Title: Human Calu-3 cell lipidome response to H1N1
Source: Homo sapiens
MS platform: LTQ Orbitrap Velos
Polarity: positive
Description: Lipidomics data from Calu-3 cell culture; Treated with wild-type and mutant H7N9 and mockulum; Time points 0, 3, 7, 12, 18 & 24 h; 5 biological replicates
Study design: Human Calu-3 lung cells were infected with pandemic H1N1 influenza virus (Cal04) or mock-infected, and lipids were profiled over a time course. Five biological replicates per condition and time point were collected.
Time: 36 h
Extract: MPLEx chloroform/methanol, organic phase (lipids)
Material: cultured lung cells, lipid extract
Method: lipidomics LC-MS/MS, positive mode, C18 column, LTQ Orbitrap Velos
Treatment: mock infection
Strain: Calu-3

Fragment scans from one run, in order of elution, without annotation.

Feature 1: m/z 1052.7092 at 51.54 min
1034.922 100
428.458 41
483.436 30
425.417 18
1008.901 14
963.901 12
1016.949 10
959.042 9
737.548 6
331.201 5

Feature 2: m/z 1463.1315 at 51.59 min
758.615 100
706.577 71
732.563 61
705.596 27
759.610 24
941.642 21
942.693 19
704.645 18
720.609 13
772.645 12
760.643 8
1405.188 7
746.733 6
943.647 5

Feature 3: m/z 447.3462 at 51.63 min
289.235 100
141.074 51
307.196 23
429.510 5

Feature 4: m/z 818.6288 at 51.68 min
184.007 100
235.093 28
720.607 27
633.715 22
759.685 13
800.641 10
584.773 8
677.646 7
464.519 4
760.379 4
762.037 4

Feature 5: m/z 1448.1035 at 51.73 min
758.600 100
690.588 79
772.626 14
704.592 10
941.666 6
1389.193 4

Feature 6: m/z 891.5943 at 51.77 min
831.641 100
824.969 82
854.995 73
602.663 41
607.144 40
679.458 32
547.598 29
631.562 25
609.335 25
873.227 24
859.668 21
303.145 21
779.677 19
762.294 19
851.724 17
873.903 10

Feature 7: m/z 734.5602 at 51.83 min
184.051 100
185.074 17

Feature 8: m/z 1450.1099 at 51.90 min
759.640 100
758.653 79
691.620 78
690.615 70
760.609 26
692.615 20
773.691 16
772.632 13
942.764 11
705.621 11
704.695 10
1390.117 6
941.797 6
1391.210 5
873.592 4
874.769 4
774.743 4

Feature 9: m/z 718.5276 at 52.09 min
379.227 100
675.704 69
674.812 54
577.667 49
377.206 39
184.020 36
662.348 30
378.315 28
383.198 27
397.242 23
297.174 15
697.446 14
673.375 14
351.042 13
376.297 12
295.013 9

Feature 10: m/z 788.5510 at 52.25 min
745.502 100
647.526 96
603.560 95
184.023 26
729.580 9
185.074 8
186.026 7
665.569 6

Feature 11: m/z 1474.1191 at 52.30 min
784.580 100
690.552 85
785.567 57
691.593 33
716.538 17
758.620 17
798.591 16
704.566 11
717.656 8
759.573 8
967.633 8
799.661 7
968.704 7
873.733 4
705.664 4
1415.126 4

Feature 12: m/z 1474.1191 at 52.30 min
784.598 100
690.581 69
716.564 17
798.640 15
758.618 14
704.597 10
967.754 6

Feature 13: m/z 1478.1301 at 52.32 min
692.637 100
785.610 84
693.622 81
746.595 59
784.572 58
732.601 38
786.642 32
694.611 19
758.681 18
720.512 18
691.799 15
799.661 15
798.671 13
707.635 13
968.744 11
1419.146 10
787.697 9
760.652 8
1418.037 7
800.820 7
706.687 6
967.801 5
690.661 5
969.710 5
876.740 5
731.729 5

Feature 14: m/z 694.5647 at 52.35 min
184.073 100
185.077 28
186.077 12

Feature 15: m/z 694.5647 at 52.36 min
184.012 100
185.020 25
694.557 22
651.556 9
186.072 8
676.587 4

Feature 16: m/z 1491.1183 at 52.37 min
746.627 100
759.629 23
733.652 19
758.617 19
732.683 17
760.641 17
785.744 10
784.668 8
706.802 8
707.740 6
747.618 6
929.759 6
734.626 5
786.714 4
1433.210 4

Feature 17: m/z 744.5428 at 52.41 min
603.586 100
183.997 45
602.683 18
601.536 9
185.018 8

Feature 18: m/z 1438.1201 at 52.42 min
692.582 100
746.624 89
760.593 16
747.618 16
691.626 15
690.593 12
706.613 11
929.642 11
1379.117 6
748.703 5
693.318 4

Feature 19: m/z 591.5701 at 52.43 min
309.286 100
253.298 54
183.226 48
169.188 45
265.222 35
323.295 32
291.329 28
321.358 28
281.332 26
155.127 21
247.200 20
197.238 12
341.306 10
573.592 9
123.032 9
235.244 7
188.100 7
536.536 7
283.260 6
393.440 6
533.685 6
113.078 6
535.514 6
195.009 5
455.466 5
248.300 5
137.017 5
574.214 5
499.527 5
325.685 5
250.256 4
151.072 4

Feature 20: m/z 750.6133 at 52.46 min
184.073 100
185.077 34
186.077 34
187.080 9
495.292 6

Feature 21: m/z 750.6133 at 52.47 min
184.077 100
185.006 51
652.619 40
567.391 26
707.650 21
510.197 20
497.402 20
626.644 16
494.556 14
495.584 14
748.865 14
613.540 13
694.900 13
186.103 12
350.231 11
733.755 10
359.435 10
391.463 9
691.600 9
345.421 9

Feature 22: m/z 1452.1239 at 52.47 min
693.628 100
692.623 99
759.644 83
758.624 66
760.631 21
694.706 17
942.757 16
706.628 16
773.644 16
707.627 11
772.653 11
1392.197 8
941.796 7
746.762 6
1393.156 5
774.747 4

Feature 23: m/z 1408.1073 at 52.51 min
692.645 100
716.602 75
730.600 14
706.663 12
899.704 10
717.625 9
691.809 8
1349.142 5
690.605 4

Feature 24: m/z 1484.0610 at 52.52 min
601.587 100
602.623 80
792.661 76
742.500 71
743.544 59
692.605 49
693.574 40
793.654 27
768.708 25
791.691 21
716.648 18
694.602 14
806.635 13
790.682 12
706.639 10
769.707 9
975.817 8
707.637 5
717.644 5
805.799 5
807.780 4
691.959 4
1426.214 4

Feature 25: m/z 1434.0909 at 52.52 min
742.591 100
717.679 74
692.627 72
716.656 55
718.646 28
756.746 15
706.725 14
731.757 9
730.718 9
1375.268 9
875.715 9
900.891 7
925.550 7
743.477 7
693.581 6

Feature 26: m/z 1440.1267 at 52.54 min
693.620 100
692.612 89
747.626 75
746.651 61
694.601 20
748.631 19
761.620 15
707.620 12
760.606 12
930.712 12
706.622 11
929.700 8
1380.138 7
1381.246 4

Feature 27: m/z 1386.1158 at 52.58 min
693.628 100
692.671 82
694.607 30
707.650 15
706.688 12
876.697 9
875.681 6
708.661 5
1326.096 4

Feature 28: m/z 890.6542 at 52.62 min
872.777 100
831.510 37
705.524 29
548.626 29
830.801 17
566.568 14
744.719 10
803.505 9
859.989 9
707.745 9
792.481 9
760.244 7
807.937 6
873.720 6
490.326 6
714.681 5
802.740 5
329.068 5
746.720 4
841.568 4
450.943 4

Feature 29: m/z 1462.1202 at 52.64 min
746.578 100
716.611 99
760.634 17
769.661 16
730.665 15
768.610 11
693.651 9
929.722 9
692.587 7
1403.183 6
770.593 6
715.928 6
899.652 6
758.690 5
704.722 5

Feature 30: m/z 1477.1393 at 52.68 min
692.619 100
784.658 79
693.605 32
785.660 31
798.664 15
967.691 12
706.640 11
799.635 6
968.673 5

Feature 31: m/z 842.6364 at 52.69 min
184.033 100
657.740 30
502.318 20
656.487 18
463.449 17
825.662 16
458.689 15
673.922 14
744.653 12
207.159 12
636.754 10
602.221 9
824.988 8
556.407 8
533.818 7
729.131 6
234.193 5
625.959 4

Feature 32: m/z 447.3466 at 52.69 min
289.188 100
141.158 70
307.231 21
321.297 5

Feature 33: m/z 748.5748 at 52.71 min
364.228 100
184.014 58
385.281 41
730.555 16
185.013 14
563.542 13
390.277 8

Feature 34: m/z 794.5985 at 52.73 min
184.009 100
735.537 74
184.982 31
611.623 13
186.008 9
653.599 9

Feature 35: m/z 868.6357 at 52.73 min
184.030 100
808.591 42
504.350 26
809.648 23
490.355 19
850.782 19
584.341 16
683.725 14
464.478 13
612.274 13
770.759 11
305.022 11
602.951 9
784.448 9
822.864 8
669.702 8
336.142 8
556.733 8
859.487 8
261.992 7
586.156 6
421.682 6
491.280 6
600.423 6
626.501 6
212.944 5
554.019 5
478.273 5
788.486 5
611.393 5
578.805 5
305.952 5
583.473 5
280.086 4
326.063 4
723.695 4

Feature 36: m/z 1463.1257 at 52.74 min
692.628 100
772.642 72
746.646 45
747.615 45
717.618 43
716.597 35
718.599 20
786.621 17
706.634 12
955.676 11
1405.135 9
748.587 8
761.755 8
760.661 7
731.645 7
691.900 7
758.683 5
773.595 5
771.970 5
730.656 4
929.721 4
930.704 4

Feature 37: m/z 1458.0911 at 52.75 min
766.633 100
692.655 99
742.714 52
716.641 30
706.623 18
780.714 15
1399.069 11
949.713 8
768.722 6
693.695 5
767.656 5
730.681 4
756.617 4
875.548 4

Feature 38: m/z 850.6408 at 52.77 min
791.731 100
763.562 67
667.489 46
262.094 43
752.828 42
568.329 39
768.898 37
829.062 35
567.285 35
665.587 34
566.216 28
848.861 25
832.902 24
207.978 24
807.529 20
594.347 16
808.809 13
417.365 12
472.688 12
666.473 12
681.556 11
283.239 11
804.568 11
251.209 10
582.414 10
477.121 10
606.873 9
739.594 9
608.799 9
788.796 8
278.151 8
643.723 8
754.646 8
709.479 7
605.650 6
586.309 5

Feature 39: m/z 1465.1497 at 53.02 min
693.633 100
692.608 85
773.614 83
772.611 50
719.656 39
718.624 27
694.624 27
747.621 26
774.569 23
787.667 21
746.627 16
956.780 13
786.596 13
1406.116 9
706.699 9
707.742 9
720.733 8
1407.244 8
761.651 7
748.692 6
955.717 6
788.650 6
732.716 6
760.427 5
708.684 5
876.796 4

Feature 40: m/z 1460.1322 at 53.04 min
692.602 100
693.629 90
767.612 77
766.638 55
718.625 41
742.590 37
768.629 31
694.606 18
781.688 15
706.583 12
743.641 12
950.779 11
707.608 11
780.580 10
717.689 9
1400.109 9
716.640 9
756.635 8
1401.156 7
949.586 7
782.732 5
876.638 5
732.666 4
875.725 4
